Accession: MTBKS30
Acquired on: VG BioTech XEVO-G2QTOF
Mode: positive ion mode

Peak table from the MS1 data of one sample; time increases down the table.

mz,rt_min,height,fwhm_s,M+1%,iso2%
409.165,4.38,2.9e2,2,-,-
450.111,4.38,2.3e2,2,-,-
184.987,4.38,1.4e2,4,-,-
149.131,4.38,1.2e2,4,-,-
141.091,4.38,3.0e2,9,-,-
197.118,4.38,2.0e2,3,-,-
581.225,4.38,1.2e2,2,-,-
141.959,4.38,1.6e2,2,-,-
181.125,4.39,1.5e2,8,-,-
163.039,4.39,2.6e2,4,-,-
308.086,4.39,1.3e2,2,-,-
197.154,4.39,1.2e2,2,-,-
128.949,4.40,3.2e2,3,-,-
186.962,4.40,2.2e2,2,-,-
563.200,4.40,2.0e2,4,-,-
579.189,4.40,3.2e2,3,-,-
581.188,4.40,1.8e2,2,-,-
582.205,4.40,2.1e2,2,-,-
113.964,4.40,1.9e2,1,-,-
627.170,4.40,1.3e2,1,-,-
147.928,4.40,1.2e2,2,-,-
112.020,4.41,2.4e2,2,-,-
606.265,4.41,3.6e2,2,-,-
181.119,4.41,1.5e2,2,-,-
158.005,4.42,1.8e2,2,-,-
210.160,4.42,1.6e2,2,-,-
745.128,4.42,1.5e2,1,-,-
186.954,4.42,3.6e2,3,-,-
317.068,4.42,2.1e2,2,-,-
287.055,4.42,1.7e2,2,-,-
931.180,4.42,1.5e2,2,-,-
147.933,4.42,1.4e2,2,-,-
171.992,4.42,2.6e2,4,-,-
650.239,4.42,1.8e2,2,-,-
745.341,4.43,2.2e2,2,-,-
744.527,4.43,1.8e2,1,-,-
182.979,4.43,2.9e2,1,-,-
744.725,4.43,1.7e2,2,-,-
930.907,4.43,1.6e2,1,-,-
251.127,4.43,1.3e2,5,-,-
479.120,4.44,2.1e2,2,-,-
744.737,4.44,2.1e2,2,43,-
744.940,4.44,2.9e2,2,35,-
409.163,4.44,2.4e2,1,-,-
199.989,4.44,1.8e2,7,-,-
930.676,4.44,1.3e2,2,-,-
450.109,4.44,1.3e2,2,-,-
609.183,4.45,2.0e2,3,-,-
371.205,4.45,1.8e2,3,-,-
930.919,4.45,1.4e2,3,-,-
745.156,4.45,1.2e2,2,-,-
308.100,4.45,1.1e2,4,-,-
141.094,4.46,1.3e2,4,-,-
211.131,4.46,1.2e2,5,-,-
113.963,4.46,1.1e2,5,-,-
604.258,4.46,2.5e2,3,-,-
171.996,4.46,2.3e2,2,-,-
583.219,4.46,2.1e2,4,-,-
610.180,4.46,1.7e2,3,-,-
130.049,4.46,1.6e2,3,-,-
149.044,4.46,1.6e2,6,-,-
565.217,4.46,1.5e2,3,-,-
141.955,4.46,1.4e2,4,-,-
220.126,4.49,1.2e2,3,-,-
837.274,4.50,1.9e2,2,-,-
158.000,4.50,1.6e2,9,-,-
197.117,4.50,1.4e2,6,-,-
606.272,4.51,2.5e2,2,-,-
631.220,4.51,2.2e2,4,-,-
435.116,4.51,1.6e2,5,-,-
650.196,4.51,1.4e2,5,-,-
636.241,4.52,2.2e2,2,-,-
210.159,4.52,1.5e2,3,-,-
147.930,4.52,1.3e2,3,-,-
650.233,4.53,1.5e2,4,-,-
149.132,4.53,1.4e2,3,-,-
102.034,4.53,1.1e2,11,-,-
186.957,4.53,3.0e2,6,-,-
410.167,4.53,2.9e2,2,-,-
779.262,4.53,2.6e2,2,-,-
371.208,4.53,2.5e2,3,-,-
757.199,4.54,2.3e2,2,-,-
424.114,4.54,1.8e2,3,-,-
128.948,4.54,1.8e2,7,-,-
650.208,4.54,1.5e2,2,-,-
449.116,4.55,2.9e2,4,-,-
163.036,4.56,1.8e2,5,-,-
112.016,4.56,1.7e2,6,-,-
649.227,4.56,2.3e2,1,-,-
224.163,4.56,1.7e2,5,-,-
141.959,4.57,1.4e2,4,-,-
113.963,4.57,1.2e2,9,-,-
705.238,4.57,3.3e2,2,-,-
465.127,4.57,1.7e2,3,-,-
195.134,4.57,1.5e2,2,-,-
211.130,4.58,2.1e2,8,-,-
836.294,4.58,1.6e2,3,-,-
433.102,4.58,1.3e2,4,-,-
706.233,4.59,1.8e2,2,-,-
90.509,4.59,1.5e2,2,-,-
836.269,4.59,1.8e2,3,-,-
190.957,4.59,1.1e2,4,-,-
705.222,4.60,1.8e2,3,-,-
149.929,4.60,1.4e2,6,-,-
158.004,4.60,1.5e2,5,-,-
181.123,4.60,1.5e2,3,-,-
202.947,4.60,1.3e2,3,-,-
171.994,4.61,1.8e2,7,-,-
608.281,4.61,1.3e2,4,-,-
779.252,4.63,1.5e2,3,-,-
130.963,4.64,2.9e2,4,-,-
143.106,4.64,1.3e2,3,-,-
650.223,4.64,2.6e2,2,45,-
423.119,4.64,2.3e2,3,-,-
509.178,4.64,1.8e2,3,-,-
199.988,4.64,1.6e2,6,-,-
153.124,4.64,1.3e2,4,-,-
450.107,4.64,1.2e2,3,-,-
171.990,4.65,2.5e2,7,-,-
182.985,4.65,2.2e2,4,-,-
130.048,4.65,1.5e2,5,-,-
649.230,4.65,1.5e2,3,-,-
127.039,4.65,1.3e2,5,-,-
182.960,4.65,1.2e2,3,-,-
167.142,4.65,1.1e2,2,-,-
631.185,4.66,1.7e2,2,-,-
223.985,4.66,1.2e2,5,-,-
191.141,4.66,1.5e2,3,-,-
778.263,4.67,2.1e2,3,-,-
169.978,4.67,3.5e2,2,-,-
158.001,4.67,2.3e2,4,-,-
171.102,4.67,1.9e2,3,-,-
224.162,4.67,1.5e2,2,-,-
609.169,4.67,1.5e2,2,-,-
171.099,4.68,1.5e2,3,-,-
90.504,4.68,1.3e2,3,-,-
634.215,4.68,2.8e2,2,26,-
112.015,4.68,1.7e2,5,-,-
450.118,4.69,2.4e2,2,-,-
130.007,4.69,1.3e2,2,-,-
141.958,4.69,1.2e2,2,-,-
159.965,4.70,1.2e2,5,-,-
102.033,4.70,1.1e2,3,-,-
835.266,4.70,3.0e2,2,-,-
154.990,4.70,2.1e2,4,-,-
184.985,4.70,1.9e2,2,-,-
147.930,4.70,2.1e2,2,-,-
153.126,4.70,1.6e2,3,-,-
633.229,4.71,1.8e2,3,-,-
125.096,4.71,1.8e2,3,-,-
110.522,4.71,2.0e2,2,-,-
190.957,4.71,1.3e2,1,-,-
197.118,4.71,1.2e2,7,-,-
99.079,4.71,1.1e2,2,-,-
171.993,4.71,2.4e2,1,-,-
643.155,4.71,1.4e2,2,-,-
545.207,4.71,1.7e2,3,-,-
835.307,4.71,1.3e2,2,-,-
877.582,4.72,1.3e2,6,-,-
1047.535,4.72,1.6e2,1,-,-
620.257,4.72,1.2e2,2,-,-
631.207,4.73,1.5e2,8,-,-
643.192,4.73,1.2e2,1,-,-
125.095,4.73,2.3e2,6,-,-
834.250,4.73,1.6e2,1,-,-
634.248,4.73,2.5e2,4,-,-
836.272,4.73,1.5e2,3,-,-
692.242,4.74,2.9e2,2,-,-
509.179,4.74,1.6e2,3,-,-
884.362,4.74,1.5e2,5,-,-
736.965,4.74,1.2e2,1,-,-
634.230,4.74,3.0e2,4,-,-
705.227,4.74,2.0e2,3,-,-
169.980,4.74,1.7e2,2,-,-
184.983,4.74,1.6e2,2,-,-
449.114,4.75,3.4e2,5,-,-
191.142,4.75,2.5e2,3,-,-
158.002,4.75,2.2e2,2,-,-
565.209,4.75,1.9e2,1,-,-
643.167,4.75,1.2e2,2,-,-
1006.415,4.75,1.7e2,3,-,-
878.186,4.75,1.2e2,5,-,-
186.957,4.76,3.1e2,9,-,-
163.037,4.76,2.6e2,3,-,-
128.948,4.76,2.2e2,6,-,-
1006.904,4.76,1.7e2,1,-,-
154.987,4.76,1.3e2,3,-,-
820.263,4.76,1.9e2,5,-,-
566.220,4.76,1.3e2,4,-,-
565.185,4.76,1.3e2,4,-,-
156.966,4.76,1.2e2,9,-,-
128.951,4.80,2.4e2,6,-,-
662.247,4.82,2.8e2,5,-,-
810.338,4.82,1.1e2,4,-,-
836.255,4.83,3.6e2,6,-,-
690.233,4.83,3.5e2,2,-,-
153.125,4.83,1.4e2,8,-,-
141.981,4.84,1.5e2,6,-,-
245.116,4.84,2.4e2,3,-,-
690.198,4.84,1.4e2,6,-,-
151.099,4.84,1.2e2,2,-,-
207.160,4.85,2.6e2,7,-,-
171.993,4.86,2.8e2,9,-,-
141.961,4.86,1.3e2,4,-,-
213.153,4.88,1.5e2,4,-,-
209.154,4.88,1.5e2,4,-,-
182.983,4.88,2.5e2,6,-,-
90.505,4.88,1.9e2,6,-,-
449.099,4.88,1.5e2,6,-,-
689.235,4.88,1.4e2,3,-,-
186.956,4.89,3.5e2,11,-,-
553.242,4.89,3.0e2,5,37,-
571.252,4.89,1.7e2,2,-,-
553.249,4.90,3.3e2,6,-,-
780.277,4.90,1.2e2,5,-,-
154.989,4.91,2.0e2,5,-,-
163.038,4.91,3.1e2,7,-,-
128.952,4.91,2.0e2,2,-,-
184.979,4.91,1.3e2,5,-,-
191.143,4.92,3.4e2,4,-,-
169.125,4.92,1.3e2,4,-,-
155.104,4.94,2.3e2,2,-,-
195.136,4.94,1.7e2,6,-,-
133.102,4.94,1.2e2,3,-,-
581.210,4.95,1.6e2,3,-,-
190.957,4.95,1.4e2,3,-,-
777.242,4.96,2.8e2,2,-,-
509.188,4.96,1.5e2,4,-,-
141.955,4.96,1.1e2,4,-,-
154.993,4.97,2.1e2,2,-,-
224.163,4.97,2.0e2,2,-,-
509.176,4.97,2.2e2,3,-,-
225.150,4.97,1.4e2,3,-,-
171.989,4.97,1.2e2,3,-,-
102.033,4.98,1.7e2,2,-,-
159.961,4.98,1.2e2,2,-,-
607.158,4.98,1.6e2,2,-,-
197.119,4.98,1.1e2,3,-,-
128.950,4.98,3.1e2,4,-,-
158.002,4.98,2.8e2,6,-,-
139.989,4.98,1.8e2,2,-,-
630.277,4.98,1.1e2,2,-,-
355.104,4.99,1.2e2,1,-,-
236.138,4.99,1.2e2,2,-,-
182.984,5.00,2.8e2,3,-,-
627.172,5.00,3.5e2,2,-,-
89.504,5.00,1.8e2,3,-,-
139.111,5.00,1.4e2,8,-,-
211.167,5.00,1.4e2,2,-,-
186.951,5.00,1.3e2,1,-,-
835.279,5.00,2.9e2,1,-,-
509.190,5.00,2.3e2,2,-,-
147.932,5.00,1.4e2,1,-,-
141.092,5.00,1.3e2,3,-,-
182.989,5.00,1.3e2,1,-,-
509.165,5.00,1.2e2,1,-,-
805.291,5.01,3.0e2,1,-,-
777.249,5.02,2.5e2,1,-,-
149.930,5.02,1.7e2,2,-,-
211.133,5.02,1.5e2,2,-,-
627.185,5.02,2.5e2,2,-,-
533.184,5.02,1.5e2,3,-,-
223.987,5.02,1.5e2,2,-,-
609.168,5.02,3.4e2,1,-,-
135.118,5.02,1.1e2,1,-,-
171.147,5.03,3.1e2,1,-,-
142.123,5.03,1.7e2,1,-,-
130.049,5.03,1.5e2,3,-,-
130.007,5.03,1.3e2,4,-,-
237.151,5.03,1.2e2,2,-,-
111.521,5.03,1.9e2,7,-,-
648.200,5.03,1.2e2,4,-,-
689.235,5.03,2.6e2,2,35,-
184.986,5.03,2.1e2,3,-,-
153.127,5.03,2.0e2,4,-,-
188.956,5.03,2.0e2,6,-,-
169.123,5.03,1.2e2,6,-,-
224.163,5.03,2.2e2,2,-,-
171.151,5.04,1.9e2,3,-,-
449.105,5.04,1.9e2,3,-,-
191.140,5.04,1.7e2,1,-,-
609.136,5.05,3.1e2,2,-,-
763.140,5.05,2.7e2,6,-,-
626.146,5.06,2.8e2,5,-,-
163.038,5.06,2.0e2,8,-,-
491.155,5.06,1.6e2,3,-,-
663.106,5.06,1.3e2,2,-,-
1249.312,5.07,3.1e2,4,-,-
1151.341,5.07,2.4e2,5,-,-
763.110,5.07,1.3e2,5,-,-
763.128,5.09,2.6e2,7,-,-
610.151,5.09,2.5e2,7,-,-
666.181,5.09,2.3e2,4,-,-
761.126,5.09,2.3e2,6,-,-
764.144,5.09,1.4e2,7,-,-
765.114,5.09,1.3e2,5,-,-
155.106,5.12,1.5e2,8,-,-
254.154,5.14,2.7e2,6,-,-
142.123,5.14,1.4e2,5,-,-
649.170,5.16,2.2e2,7,-,-
169.121,5.16,1.4e2,5,-,-
482.178,5.19,3.0e2,4,-,-
663.110,5.19,2.6e2,6,-,-
482.198,5.19,2.6e2,4,-,-
449.114,5.19,1.4e2,12,-,-
724.368,5.20,2.3e2,4,-,-
463.180,5.20,1.3e2,4,-,-
642.205,5.20,1.2e2,6,-,-
186.952,5.25,1.6e2,4,-,-
148.059,5.25,1.3e2,7,-,-
102.033,5.26,1.3e2,12,-,-
224.169,5.26,1.1e2,4,-,-
169.979,5.27,3.1e2,3,-,-
627.176,5.30,1.1e2,5,-,-
749.118,5.31,2.7e2,4,-,-
616.298,5.31,1.8e2,4,-,-
484.216,5.31,1.6e2,8,-,-
527.189,5.31,1.3e2,12,-,-
466.191,5.33,3.5e2,8,-,-
704.113,5.33,3.4e2,3,-,-
573.156,5.33,1.5e2,8,-,-
265.178,5.33,1.5e2,7,-,-
153.129,5.33,1.5e2,7,-,-
594.169,5.33,1.4e2,7,-,-
1218.327,5.33,1.3e2,3,-,-
630.271,5.34,3.5e2,7,-,-
747.141,5.34,2.8e2,5,-,-
583.224,5.34,2.6e2,5,-,-
453.262,5.34,1.9e2,6,-,-
225.145,5.35,1.9e2,6,-,-
185.151,5.39,3.2e2,2,-,-
554.255,5.39,2.4e2,3,-,-
163.041,5.40,2.5e2,1,-,-
463.200,5.40,2.5e2,2,-,-
111.521,5.40,1.5e2,3,-,-
581.208,5.40,1.2e2,4,-,-
110.023,5.40,2.4e2,4,-,-
442.271,5.40,1.5e2,2,-,-
553.240,5.41,3.6e2,2,-,-
619.280,5.41,2.0e2,3,-,-
648.410,5.41,2.0e2,2,-,-
509.176,5.41,1.6e2,2,-,-
155.102,5.41,1.2e2,3,-,-
128.950,5.42,2.3e2,3,-,-
158.003,5.42,1.5e2,4,-,-
186.956,5.43,2.1e2,6,-,-
579.200,5.43,1.9e2,4,-,-
527.199,5.43,1.7e2,2,-,-
128.955,5.43,1.2e2,4,-,-
169.977,5.43,2.7e2,2,-,-
154.987,5.43,1.2e2,2,-,-
265.178,5.44,1.9e2,3,-,-
154.992,5.44,1.8e2,6,-,-
171.995,5.44,1.3e2,5,-,-
90.507,5.44,1.2e2,8,-,-
241.073,5.45,3.1e2,5,-,-
579.178,5.45,2.2e2,5,-,-
639.196,5.45,3.6e2,3,-,-
112.018,5.45,3.0e2,6,-,-
492.289,5.45,2.8e2,3,-,-
471.225,5.45,2.5e2,3,-,-
163.062,5.45,2.4e2,3,-,-
914.500,5.45,2.1e2,3,-,-
133.050,5.45,1.7e2,3,-,-
85.028,5.45,1.5e2,2,-,-
291.040,5.46,3.6e2,3,-,-
492.275,5.46,3.5e2,3,-,-
317.192,5.46,3.1e2,3,-,-
935.428,5.46,2.9e2,2,-,-
592.167,5.46,2.2e2,6,-,-
169.087,5.46,1.8e2,8,-,-
224.165,5.46,1.8e2,2,-,-
471.212,5.47,2.1e2,3,-,-
814.273,5.47,1.5e2,3,50,-
807.331,5.47,1.4e2,3,-,-
147.931,5.47,1.2e2,3,-,-
149.933,5.47,1.2e2,4,-,-
557.132,5.47,3.1e2,3,-,-
480.283,5.47,2.0e2,1,-,-
145.050,5.47,1.6e2,4,-,-
1071.389,5.53,3.4e2,5,-,-
1133.333,5.53,2.5e2,5,-,-
667.176,5.53,2.4e2,8,-,-
1053.361,5.53,2.3e2,5,68,-
209.148,5.53,1.6e2,4,-,-
500.186,5.53,1.3e2,6,-,-
586.233,5.55,3.6e2,5,-,-
621.201,5.55,2.3e2,4,-,-
1054.404,5.55,2.0e2,6,-,-
481.223,5.55,2.0e2,7,-,-
163.040,5.55,1.8e2,9,-,-
153.128,5.55,1.5e2,10,-,-
225.152,5.55,1.4e2,4,-,-
155.106,5.56,1.3e2,8,-,-
745.151,5.57,1.4e2,7,-,-
737.101,5.59,1.7e2,4,-,-
190.954,5.59,1.6e2,7,-,-
511.186,5.59,2.4e2,3,-,-
761.129,5.59,1.9e2,3,-,-
610.155,5.60,1.1e2,4,-,-
